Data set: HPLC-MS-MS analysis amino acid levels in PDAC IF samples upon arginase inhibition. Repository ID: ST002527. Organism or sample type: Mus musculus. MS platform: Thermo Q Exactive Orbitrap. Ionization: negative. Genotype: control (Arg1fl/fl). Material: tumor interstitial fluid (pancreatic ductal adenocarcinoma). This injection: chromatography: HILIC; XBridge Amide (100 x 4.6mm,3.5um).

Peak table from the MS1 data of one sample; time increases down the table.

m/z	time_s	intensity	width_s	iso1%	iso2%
241.0310	228	1.0e5	11	-	-
341.2256	228	8.5e4	11	-	-
254.8036	228	6.3e4	13	-	-
351.2210	229	6.3e5	11	-	-
361.2363	229	6.1e5	11	25	-
315.2096	229	5.6e5	10	24	31
375.2208	229	4.3e5	14	-	-
63.8097	229	4.2e5	10	-	-
361.0020	229	4.2e5	8	-	-
449.3492	229	4.1e5	10	22	-
339.2550	229	2.9e5	11	-	-
69.8099	229	2.9e5	11	-	-
239.1292	229	2.8e5	11	-	-
165.0194	229	2.8e5	48	-	-
425.3040	229	2.7e5	7	-	-
385.0463	229	2.7e5	10	-	-
92.9280	229	2.6e5	21	-	-
431.2203	229	2.5e5	8	-	-
193.0872	229	2.5e5	11	-	-
126.9051	229	2.0e5	27	-	-
448.1745	229	2.0e5	8	-	-
257.1459	229	1.9e5	10	-	-
303.0931	229	1.8e5	11	-	-
377.1656	229	1.8e5	10	-	-
255.6613	229	1.8e5	11	-	-
355.3219	229	1.7e5	10	-	-
298.2383	229	1.6e5	8	-	-
465.1688	229	1.5e5	11	-	-
236.0962	229	1.5e5	7	-	-
173.0040	229	1.5e5	13	-	-
293.0162	229	1.5e5	10	-	-
335.2207	229	1.4e5	11	-	-
223.0825	229	1.4e5	21	-	-
362.9990	229	1.3e5	7	-	-
333.0897	229	1.3e5	5	-	-
265.2169	229	1.2e5	8	-	-
239.0327	229	1.1e5	19	-	-
66.7086	229	1.0e5	8	-	-
135.0088	229	7.3e4	8	-	-
299.2017	230	3.4e5	11	27	-
